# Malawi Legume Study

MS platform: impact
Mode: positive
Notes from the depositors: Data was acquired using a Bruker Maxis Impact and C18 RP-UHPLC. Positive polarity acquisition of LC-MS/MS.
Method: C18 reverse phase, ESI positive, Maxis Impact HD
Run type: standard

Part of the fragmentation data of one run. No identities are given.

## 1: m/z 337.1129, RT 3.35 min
mass/charge = 87.8826 134.9943 156.0007 166.0780 177.0758 216.0946 221.0320 228.9728 242.9835 276.9690 301.0844 310.2398 316.9406 319.1227
rel. int. = 100 49 73 51 45 43 41 53 41 45 57 59 53 41

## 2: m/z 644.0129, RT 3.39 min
mass/charge = 242.1596 276.8638 302.9508 380.8680 420.1617 443.0834 443.9969 450.6758 516.2087 524.5891 530.9617 603.8126 617.3864 644.0154
rel. int. = 13 8 7 9 7 7 8 8 10 8 10 9 8 100

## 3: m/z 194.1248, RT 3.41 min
mass/charge = 107.0580 115.0250 118.0070 131.0165 135.0485 136.0513 148.8976 153.0123 160.0089 164.9874 165.0403 171.0113 192.0271 194.1239
rel. int. = 7 7 6 7 28 5 6 7 5 5 6 9 7 100

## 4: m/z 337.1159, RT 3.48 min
mass/charge = 163.0061 212.9821 231.0995 237.0999 252.0578 252.9992 266.1463 272.9948 276.1824 277.1350 311.9666 313.0735 326.1144 331.2170
rel. int. = 87 82 51 69 71 64 58 62 62 56 71 71 76 100

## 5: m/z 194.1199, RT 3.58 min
mass/charge = 98.9954 135.0528 136.0579 149.0167 152.9392 170.0012 175.1488 175.9262 179.9371 180.0765 194.1208
rel. int. = 6 6 6 7 12 6 12 14 5 12 100

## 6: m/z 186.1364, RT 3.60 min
mass/charge = 75.0333 84.9669 89.0461 96.0285 99.0689 117.9410 127.0674 135.0123 141.0945 144.9906 145.1130 163.0005 163.1206 186.1327
rel. int. = 16 10 5 10 9 7 7 8 6 9 12 5 100 12

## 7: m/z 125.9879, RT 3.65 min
mass/charge = 75.0329 84.9663 102.9743
rel. int. = 9 100 19

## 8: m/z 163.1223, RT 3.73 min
mass/charge = 101.9598 115.0591 134.0186 136.0253 139.9890 140.0319 140.9644 148.0630 149.0522 149.0717 151.0422 152.0343 160.0754 161.0716
rel. int. = 66 80 71 86 66 83 74 74 69 100 77 77 77 91

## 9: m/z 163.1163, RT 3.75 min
mass/charge = 76.0354 83.0919 98.0185 110.0440 118.0287 131.0581 137.0639 149.0444 149.0671 151.0683 159.0050 159.9719 160.0788 163.1181
rel. int. = 34 34 58 34 44 41 100 44 88 44 58 41 41 61

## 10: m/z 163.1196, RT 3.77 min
mass/charge = 86.0091 107.0170 107.0349 123.0226 128.0574 134.9843 137.0591 139.9892 140.0632 140.9880 143.0313 147.9796 149.0711 160.0753
rel. int. = 55 50 42 40 100 48 87 69 44 44 50 60 47 40

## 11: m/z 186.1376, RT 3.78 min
mass/charge = 79.0307 98.0720 119.9558 121.0723 123.0662 127.0988 144.9885 153.0332 163.0111 163.1203 164.1208 177.0263 181.1276 184.0202
rel. int. = 25 10 9 9 9 12 9 10 17 100 10 10 30 12

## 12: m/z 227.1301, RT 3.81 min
mass/charge = 114.9796 139.0442 153.1070 163.0003 164.9770 178.9773 180.0736 205.0243 209.1653 215.1104 216.0742 221.1511 223.0255 227.1293
rel. int. = 6 7 11 7 9 8 9 7 13 11 9 7 8 100

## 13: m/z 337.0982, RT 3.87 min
mass/charge = 113.0665 150.9543 191.0600 233.1095 236.8816 264.8318 276.8539 287.9507 294.0164 308.9635 312.1840 317.0123 331.2195 335.1812
rel. int. = 69 97 77 77 94 69 77 100 71 69 97 74 89 77

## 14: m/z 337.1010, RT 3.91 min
mass/charge = 131.9964 181.0925 200.8117 214.9061 241.0322 269.9138 273.9530 292.0543 292.9429 293.0260 303.1315 317.2182 323.9214 337.1033
rel. int. = 5 7 7 7 5 7 6 5 8 10 7 8 12 100

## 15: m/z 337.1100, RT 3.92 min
mass/charge = 158.9809 171.0358 200.0361 256.8949 271.8724 275.2419 287.9037 292.0229 311.0404 312.9181 317.0080 331.1600 334.0519 337.1090
rel. int. = 7 7 10 12 13 7 11 9 7 7 7 7 8 100

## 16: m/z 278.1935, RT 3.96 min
mass/charge = 91.0613 105.0766 117.0761 155.0913 178.0832 179.0898 191.0899 203.0891 204.0970 205.1061 218.1131 233.1364 234.1401 278.1934
rel. int. = 6 7 11 4 4 4 13 4 4 4 7 22 4 100

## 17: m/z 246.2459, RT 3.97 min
mass/charge = 77.0091 112.9948 121.0892 140.9953 161.0846 170.0049 204.0473 209.1860 210.1489 212.9554 227.1955 228.2360 237.0326 246.2462
rel. int. = 7 8 8 6 6 7 8 6 8 6 9 14 6 100

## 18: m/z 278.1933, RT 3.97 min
mass/charge = 91.0614 105.0766 117.0761 155.0907 178.0823 179.0896 191.0900 203.0888 204.0971 205.1049 218.1127 233.1362 234.1400 278.1932
rel. int. = 7 6 9 4 5 4 12 5 4 5 7 24 4 100

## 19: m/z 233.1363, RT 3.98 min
mass/charge = 84.9687 91.0615 117.0763 129.0773 176.9419 178.0530 179.1006 191.0824 192.0874 204.0958 205.1020 217.1089 218.1102 233.1357
rel. int. = 5 14 13 7 4 4 7 9 8 9 7 5 14 100

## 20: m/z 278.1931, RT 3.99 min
mass/charge = 91.0615 105.0763 117.0761 155.0903 178.0823 179.0897 191.0899 203.0898 204.0969 205.1049 218.1125 233.1359 234.1395 278.1932
rel. int. = 5 6 9 4 4 4 11 5 4 5 6 23 4 100

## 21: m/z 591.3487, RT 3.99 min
mass/charge = 191.0905 233.1365 275.0300 278.1936 279.1970 290.9966 329.0094 329.1625 407.0517 410.8342 413.3517 480.1528 533.2374 554.8517
rel. int. = 6 31 7 100 27 6 7 7 6 8 6 8 7 6

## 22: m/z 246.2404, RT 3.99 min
mass/charge = 106.0967 149.0190 176.0268 176.9453 179.0230 188.9796 191.1271 204.0668 213.0429 222.9626 230.9279 231.9471 235.0551
rel. int. = 100 46 54 66 46 60 60 80 74 86 66 46 60

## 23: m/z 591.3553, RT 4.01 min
mass/charge = 155.0913 191.0870 205.1037 233.1381 278.1922 279.1960 280.1932 331.9903 334.8099 432.8989 440.4359 441.1529 442.0146 521.9647
rel. int. = 12 7 10 7 100 26 7 8 7 7 7 7 7 8

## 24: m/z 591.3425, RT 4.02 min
mass/charge = 233.1381 241.8509 252.9619 278.1924 279.1984 423.4984 428.9257 470.3452 481.8162 495.7024 502.3857 549.9870 575.7300 589.3163
rel. int. = 11 5 4 100 14 4 4 4 4 4 4 4 5 5

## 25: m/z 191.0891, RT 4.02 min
mass/charge = 100.0841 116.9774 129.9971 153.9824 162.9525 165.0724 167.9520 176.0512 176.9780 191.0898
rel. int. = 12 10 7 9 6 4 5 8 4 100

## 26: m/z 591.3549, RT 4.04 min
mass/charge = 205.1127 209.9420 233.1346 278.1928 279.1945 284.8706 411.4282 420.8830 421.0354 430.8288 477.8612 478.4569 538.2292 584.7771
rel. int. = 12 6 23 100 17 8 7 7 6 7 6 6 6 7

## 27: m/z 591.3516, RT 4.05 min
mass/charge = 233.1496 234.1449 245.0106 278.1942 279.1972 344.1938 346.1733 365.1552 385.8693 390.7784 418.9076 479.4189 566.2803 572.0682
rel. int. = 7 11 7 100 18 8 8 9 7 7 7 7 9 7

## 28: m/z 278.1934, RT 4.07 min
mass/charge = 91.0613 105.0765 117.0761 155.0902 178.0822 179.0894 191.0899 203.0895 204.0973 205.1046 218.1121 233.1359 234.1385 278.1932
rel. int. = 8 8 11 4 5 4 15 5 5 6 7 25 4 100

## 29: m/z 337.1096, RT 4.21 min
mass/charge = 151.0353 172.0419 178.0149 180.1393 246.9982 282.0198 293.9944 297.1099 306.8736 310.7958 313.8907 316.0522 335.2241 337.1081
rel. int. = 6 7 9 7 13 8 10 8 7 6 7 6 7 100

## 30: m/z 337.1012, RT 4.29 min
mass/charge = 137.0120 142.0282 180.0768 197.0269 233.8687 285.8946 297.0936 306.9307 314.0191 326.9152 331.2090 335.1694 335.2182 337.1059
rel. int. = 4 5 4 6 5 8 5 5 5 7 12 4 8 100

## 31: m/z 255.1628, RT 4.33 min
mass/charge = 107.0926 109.1057 115.0322 125.1017 137.1033 139.0792 151.1507 162.1217 191.1516 195.1399 196.1441 251.9458 252.9377 255.1642
rel. int. = 15 11 9 14 21 12 17 13 9 100 14 10 10 58

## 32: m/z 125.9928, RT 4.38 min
mass/charge = 84.9664 102.9790 113.9995 120.9643 125.9916
rel. int. = 100 20 6 5 14

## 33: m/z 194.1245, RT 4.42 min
mass/charge = 89.0691 98.9937 135.0524 137.9739 158.0274 169.9750 170.9468 173.0871 174.9628 177.9069
rel. int. = 34 29 100 49 53 36 47 49 32 36

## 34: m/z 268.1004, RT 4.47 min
mass/charge = 161.1411 184.1165 185.0897 185.1238 198.9923 212.1138 213.1132 225.0036 227.9534 238.9226 250.9671 262.1204 266.1731 268.0987
rel. int. = 6 44 5 3 4 9 4 3 5 5 3 5 3 100

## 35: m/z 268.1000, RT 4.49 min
mass/charge = 94.9465 140.0547 155.0646 167.0075 181.0876 184.1141 212.0786 212.1131 243.0634 245.1005 252.2406 255.0547 266.2209 268.0977
rel. int. = 4 4 4 5 6 23 6 17 5 6 5 6 5 100

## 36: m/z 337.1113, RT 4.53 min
mass/charge = 146.9984 226.9387 265.1887 291.0596 301.9233 308.2436 312.1150 315.0016 315.1237 315.9819 322.9866 332.2335 335.1877 337.1073
rel. int. = 7 6 7 9 8 8 6 9 12 7 7 13 11 100

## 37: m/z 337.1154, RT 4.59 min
mass/charge = 95.0947 162.9300 175.0330 215.9047 219.9772 225.1390 232.1050 273.0031 285.0859 287.9604 313.0876 315.9631 331.2221 335.0566
rel. int. = 47 77 43 51 57 68 55 47 64 57 62 47 100 45

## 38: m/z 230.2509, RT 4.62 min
mass/charge = 83.0566 134.9480 181.9527 189.9731 195.1001 208.1000 228.2455 230.2529
rel. int. = 8 5 8 7 9 9 5 100

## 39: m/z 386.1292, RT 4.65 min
mass/charge = 102.0222 197.0883 215.1047 229.1131 230.1219 231.1244 273.0952 295.0617 296.9908 303.1803 327.1229 329.0157 341.9695 386.1284
rel. int. = 7 6 8 35 19 18 6 5 9 9 5 6 8 100

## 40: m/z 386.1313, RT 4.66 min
mass/charge = 92.0454 98.9946 101.0681 156.0153 179.0146 229.1092 230.1228 231.1303 323.0499 331.9977 332.9937 346.2294 372.8893 386.1279
rel. int. = 6 7 6 7 7 21 11 16 7 8 10 9 7 100

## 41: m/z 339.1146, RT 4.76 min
mass/charge = 99.9949 123.1277 136.0119 156.0430 218.0447 260.1106 260.9287 261.0030 263.2631 278.8873 327.0520 331.0655 332.2168 337.1040
rel. int. = 7 8 7 10 8 9 7 13 8 8 11 7 9 100

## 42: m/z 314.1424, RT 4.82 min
mass/charge = 149.0646 167.0793 184.1187 185.1221 212.1140 235.9815 268.0996 269.1018 286.1106 314.1377
rel. int. = 5 4 11 4 7 3 100 13 8 4

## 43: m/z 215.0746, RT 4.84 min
mass/charge = 103.0121 107.0927 155.0644 157.0862 181.1449 184.1161 185.1220 190.0511 204.0678 209.0027 212.1118 213.0627 213.1196 215.0741
rel. int. = 6 4 4 4 5 62 9 7 15 4 38 5 5 100

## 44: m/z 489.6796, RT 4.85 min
mass/charge = 184.1172 212.1109 268.0998 269.1031 298.0778 314.0888 316.0882 319.0994 328.1044 333.1154 334.0991 342.1199 388.1082 489.6795
rel. int. = 11 11 67 12 13 10 23 7 26 22 24 64 8 100

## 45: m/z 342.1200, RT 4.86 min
mass/charge = 184.1165 212.1103 268.1001 269.1010 286.1097 298.0793 314.0909 316.0898 319.1008 328.1056 333.1159 334.0988 335.0996 342.1203
rel. int. = 17 21 83 23 9 14 15 17 6 24 33 21 7 100

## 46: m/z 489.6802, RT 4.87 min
mass/charge = 184.1166 212.1109 268.0999 269.1035 298.0779 314.0898 316.0881 328.1036 333.1167 334.0988 342.1201 343.1234 388.1103 489.6802
rel. int. = 9 8 49 10 9 9 16 22 18 18 58 6 6 100

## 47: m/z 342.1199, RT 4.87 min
mass/charge = 184.1163 212.1097 268.0997 269.1029 298.0749 314.0922 315.0952 316.0881 319.1000 328.1046 333.1132 334.0985 335.1042 342.1194
rel. int. = 21 14 79 14 6 15 6 14 5 27 36 24 7 100

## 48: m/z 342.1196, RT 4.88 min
mass/charge = 184.1123 185.1103 212.1105 213.1131 268.0994 269.1008 305.0869 314.0873 316.0886 319.1025 328.0971 333.1191 334.1015 342.1211
rel. int. = 11 5 14 9 74 13 9 14 15 10 16 45 20 100

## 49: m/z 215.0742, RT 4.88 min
mass/charge = 103.0134 121.0234 184.1153 185.1157 192.9241 204.0712 204.7581 206.0221 206.0688 207.0671 212.1111 213.0778 213.1149 215.0748
rel. int. = 5 4 36 5 4 20 5 5 5 4 18 8 5 100

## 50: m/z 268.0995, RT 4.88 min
mass/charge = 118.8345 156.0898 168.0842 184.1172 185.1191 196.1144 212.1101 213.1108 258.0865 266.0957 268.0999
rel. int. = 1 1 1 31 6 1 20 4 1 1 100

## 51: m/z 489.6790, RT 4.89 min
mass/charge = 184.1156 212.1123 268.1001 269.1031 298.0779 314.0894 316.0871 328.1020 333.1129 334.0995 342.1197 343.1206 388.1075 489.6799
rel. int. = 7 9 36 7 9 12 20 17 13 15 71 5 6 100

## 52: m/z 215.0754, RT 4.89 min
mass/charge = 149.9462 167.0829 172.0545 184.1174 185.0332 193.0891 196.1145 199.0544 204.0683 206.0781 207.0718 208.9427 212.1146 215.0752
rel. int. = 5 4 4 27 3 3 3 4 9 8 3 3 17 100

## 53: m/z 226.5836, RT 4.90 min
mass/charge = 117.0034 169.7934 182.0398 184.1109 195.0662 197.0656 202.9692 204.0692 206.0655 211.8625 212.1118 214.0537 215.0749 217.7704
rel. int. = 6 8 9 24 6 6 7 31 6 7 21 17 100 9

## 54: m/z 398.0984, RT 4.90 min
mass/charge = 133.9765 256.0671 268.0986 280.0729 298.0767 306.1012 316.0885 328.4052 334.0964 335.1077 336.1183 337.1273 338.1000 398.0928
rel. int. = 15 14 16 16 43 15 29 15 100 20 46 17 13 52

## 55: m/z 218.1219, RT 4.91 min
mass/charge = 85.0024 105.0389 121.0239 154.9776 184.1165 190.0553 198.9948 204.0707 206.1872 208.2567 212.1112 213.0740 213.1124 215.0751
rel. int. = 12 15 12 8 26 11 14 27 10 7 25 8 28 100

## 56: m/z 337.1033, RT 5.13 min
mass/charge = 91.9556 201.0442 223.9681 224.9399 286.9191 293.1160 298.9005 311.0255 313.1244 314.8342 323.0280 325.3558 331.2136 337.1056
rel. int. = 9 9 7 8 7 10 6 9 6 9 8 8 7 100

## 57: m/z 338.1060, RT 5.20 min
mass/charge = 80.9560 154.9905 179.9742 181.0215 183.9666 210.9074 242.9607 248.9250 256.9491 283.0664 288.9415 306.9048 331.2208 336.1234
rel. int. = 63 48 40 46 54 42 46 38 42 63 40 40 100 90

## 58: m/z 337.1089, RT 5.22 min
mass/charge = 108.0606 124.9108 147.0465 159.0187 194.1700 204.9952 223.8794 277.1060 303.0089 303.1256 318.8821 331.2330 334.0547 337.1061
rel. int. = 3 3 4 3 3 4 3 4 3 3 3 6 3 100

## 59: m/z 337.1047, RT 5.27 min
mass/charge = 76.9385 115.9668 142.9570 154.9949 198.9432 249.1847 258.9195 295.8589 308.1039 313.9917 324.0194 330.9175 335.2313 337.1075
rel. int. = 2 2 2 2 2 2 3 3 2 2 3 2 2 100

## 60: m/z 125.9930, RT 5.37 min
mass/charge = 84.9668 102.9737 120.9879
rel. int. = 100 20 5

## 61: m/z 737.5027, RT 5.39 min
mass/charge = 184.0743 298.9419 314.0356 375.8895 415.9765 454.8443 629.3302 654.7660 664.1852 666.8249 692.9461 710.2280 717.1303 737.5029
rel. int. = 12 8 8 8 7 7 9 7 13 8 14 10 8 100

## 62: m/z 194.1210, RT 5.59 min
mass/charge = 134.9504 135.0507 153.9636 153.9784 159.0029 163.0979 178.0057 191.8960 194.1232
rel. int. = 6 33 6 6 8 8 7 10 100

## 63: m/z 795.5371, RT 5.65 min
mass/charge = 170.9993 215.0150 498.1702 512.7405 538.5219 683.0120 734.9462 735.9480 754.4723 757.0554 760.0609 772.0017 793.5628 795.5449
rel. int. = 6 7 9 7 9 5 6 5 6 5 6 8 9 100

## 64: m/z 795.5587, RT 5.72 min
mass/charge = 184.0736 219.9748 331.9750 380.8502 487.5577 538.5178 554.9069 587.8981 669.9570 687.6105 732.8838 748.6253 775.0190 795.5507
rel. int. = 4 5 5 4 4 4 5 4 5 4 5 5 4 100

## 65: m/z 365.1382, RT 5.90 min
mass/charge = 91.0565 147.0004 201.9014 202.9429 226.9602 239.0445 243.1199 258.9720 298.8790 301.9042 306.2386 313.0305 317.9430 365.1369
rel. int. = 5 6 5 6 5 5 6 6 6 5 5 6 5 100

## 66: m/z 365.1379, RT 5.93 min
mass/charge = 90.9841 99.0501 99.9996 162.0995 213.0740 218.8936 225.1056 228.0579 251.0733 260.9343 314.3602 333.1050 343.9691 357.2442
rel. int. = 79 58 100 58 89 58 92 58 63 95 89 61 63 61

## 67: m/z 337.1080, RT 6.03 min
mass/charge = 137.0603 195.0376 221.1600 226.2316 233.0535 236.0836 271.1891 275.1090 292.9370 301.1137 312.8929 317.2923 335.2245 337.1068
rel. int. = 8 6 7 5 9 8 5 4 4 6 5 5 9 100

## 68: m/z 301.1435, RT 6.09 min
mass/charge = 84.9660 147.0011 160.9697 190.9567 191.0393 230.9366 246.1065 248.9420 259.0000 282.2643 299.1437 299.3539 301.1463
rel. int. = 6 6 6 8 6 6 11 6 7 4 6 5 100

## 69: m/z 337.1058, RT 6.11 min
mass/charge = 148.0648 236.0783 244.9586 271.0894 275.1440 276.9245 309.1399 313.1936 314.2103 337.1074
rel. int. = 8 7 6 5 8 4 8 5 5 100

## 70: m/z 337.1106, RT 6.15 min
mass/charge = 105.0388 107.0920 204.1875 242.9060 249.1783 252.8588 253.8721 290.9979 292.9191 293.0354 297.0066 297.1555 308.9722 337.1066
rel. int. = 6 8 10 8 10 8 6 9 7 6 7 6 8 100

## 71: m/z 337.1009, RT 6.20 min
mass/charge = 123.1247 125.0313 167.0283 212.9317 215.9514 253.2211 266.8949 292.1244 299.1707 317.9254 319.2281 320.3409 330.9171 335.2309
rel. int. = 45 57 43 45 43 47 68 55 68 57 53 100 64 68

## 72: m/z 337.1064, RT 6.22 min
mass/charge = 117.0776 131.0393 157.0207 159.0902 179.0992 191.1788 208.9845 217.0161 227.0451 234.9354 298.0367 320.2678 335.2238 337.1055
rel. int. = 8 9 11 7 6 6 7 7 9 8 9 8 9 100

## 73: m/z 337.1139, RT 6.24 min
mass/charge = 140.9863 179.0739 221.0988 226.8575 295.0033 304.1125 313.9789
rel. int. = 87 63 70 53 77 100 100

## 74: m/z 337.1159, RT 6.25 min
mass/charge = 74.9408 162.9235 209.0815 222.9241 241.0665 242.9115 272.1140 279.0394 296.9479 297.1339 311.8546 330.9232
rel. int. = 89 86 61 64 100 57 93 64 93 86 82 93

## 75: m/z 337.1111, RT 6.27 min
mass/charge = 117.9982 132.9877 195.0686 218.9615 231.0354 240.9606 268.9825 279.2323 295.0300 296.9567 310.9926 314.0691 329.9749 335.2419
rel. int. = 40 57 57 52 57 76 38 52 62 43 62 62 38 100

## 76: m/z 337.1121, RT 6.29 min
mass/charge = 84.9672 99.9930 151.1050 155.0151 180.9599 196.1453 244.9767 265.2572 292.9106 293.7652 303.9471 306.0853 332.2125 337.1096
rel. int. = 10 10 6 9 7 6 7 9 7 8 7 10 6 100

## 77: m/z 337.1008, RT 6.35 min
mass/charge = 125.0262 181.0549 234.9265 241.0127 262.7889 278.2229 288.1064 290.8843 295.1721 304.9016 308.1628 314.9458 316.8224 337.1056
rel. int. = 7 5 5 4 5 5 5 4 4 9 6 4 4 100

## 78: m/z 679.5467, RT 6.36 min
mass/charge = 84.1001 184.0692 288.9321 325.0463 334.1007 520.5045 536.4891 537.4819 538.5253 539.5029 572.6417 642.1011 647.2198 679.5421
rel. int. = 11 11 8 8 14 11 12 12 100 19 10 9 12 20

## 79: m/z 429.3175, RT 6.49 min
mass/charge = 120.0334 138.9108 145.0191 152.9878 169.0347 192.1115 221.0173 229.9478 230.9890 234.0314 355.1993 361.8943 366.8564 429.3193
rel. int. = 10 8 6 7 6 9 11 6 11 6 7 7 7 100

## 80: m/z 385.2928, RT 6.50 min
mass/charge = 80.9559 198.9077 214.9129 248.9417 258.9604 264.2684 296.8267 322.1529 325.1595 344.7211 346.3303 376.1605 379.2118 385.2906
rel. int. = 13 6 6 5 6 6 8 8 11 8 6 9 13 100

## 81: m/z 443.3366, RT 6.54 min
mass/charge = 150.9315 155.0168 170.9093 196.9302 232.2108 236.8949 336.7320 342.6513 355.2261 405.3448 420.3242 428.2867 441.2064 443.3320
rel. int. = 6 8 8 6 8 7 9 8 8 7 7 9 7 100

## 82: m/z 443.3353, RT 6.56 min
mass/charge = 172.9760 180.1372 231.0533 288.1992 295.0082 312.1944 345.1744 382.2540 393.2316 402.9759 427.2560 430.2111 430.3122 443.3374
rel. int. = 6 6 7 9 6 7 8 12 7 8 7 7 8 100

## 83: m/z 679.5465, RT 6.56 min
mass/charge = 184.0758 308.3018 327.3193 420.3209 447.7494 455.1237 520.4938 536.5423 537.5087 538.4664 538.5242 539.5214 540.5200 679.5414
rel. int. = 12 10 10 11 11 11 13 21 16 13 100 13 11 19

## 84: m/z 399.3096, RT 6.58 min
mass/charge = 126.9716 176.2101 184.0753 267.1390 268.8764 284.2713 296.3125 299.2387 310.9365 339.2231 372.7443 380.0007 388.7486 399.3120
rel. int. = 8 10 9 7 8 7 10 12 7 7 10 8 9 100

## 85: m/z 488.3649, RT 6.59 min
mass/charge = 118.0066 121.1098 190.9333 221.2301 276.9234 288.9204 304.7960 313.2601 314.2827 345.2464 391.6705 414.0486 420.8151 488.3605
rel. int. = 16 15 13 17 17 15 15 13 35 18 13 15 14 100

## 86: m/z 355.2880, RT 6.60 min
mass/charge = 95.0225 97.0512 151.0776 184.0751 185.0798 185.9998 196.0490 196.9447 235.0753 271.0645 306.0760 331.3126 353.2618 355.2836
rel. int. = 15 8 7 10 7 10 8 8 8 7 8 7 7 100

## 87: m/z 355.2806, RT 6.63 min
mass/charge = 81.0764 96.0239 192.1033 209.2453 246.9567 265.2691 313.2918 327.2387 331.1067 331.3031 332.3057 349.3107 353.1572 355.2858
rel. int. = 5 5 4 5 6 5 8 4 5 10 5 7 6 100

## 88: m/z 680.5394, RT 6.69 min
mass/charge = 98.9096 184.0825 198.9781 242.9323 312.3017 326.3053 327.3111 337.0804 520.5092 537.5067 538.5162 539.5188 540.5234 677.5042
rel. int. = 11 9 11 11 15 14 9 9 18 11 100 33 18 12

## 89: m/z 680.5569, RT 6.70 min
mass/charge = 226.2219 294.1578 294.2758 312.2868 426.1616 473.1661 536.4980 537.4727 538.5206 539.5212 633.0001 637.2217 673.7397 677.5018
rel. int. = 6 5 15 6 4 5 5 6 100 36 4 5 6 6

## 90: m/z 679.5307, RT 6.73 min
mass/charge = 128.1182 312.2979 326.3086 342.2537 383.7650 520.5091 537.4897 538.5185 539.5208 540.5259 586.2601 599.1507 616.4714 637.5191
rel. int. = 8 12 13 7 10 21 18 100 50 22 8 8 7 8

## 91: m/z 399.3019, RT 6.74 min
mass/charge = 85.0728 125.0263 137.0008 189.0138 231.0035 234.8997 321.2133 324.1992 329.0206 353.1313 355.9622 370.2646 397.7992 399.3078
rel. int. = 6 6 9 7 7 5 5 6 5 7 7 6 9 100
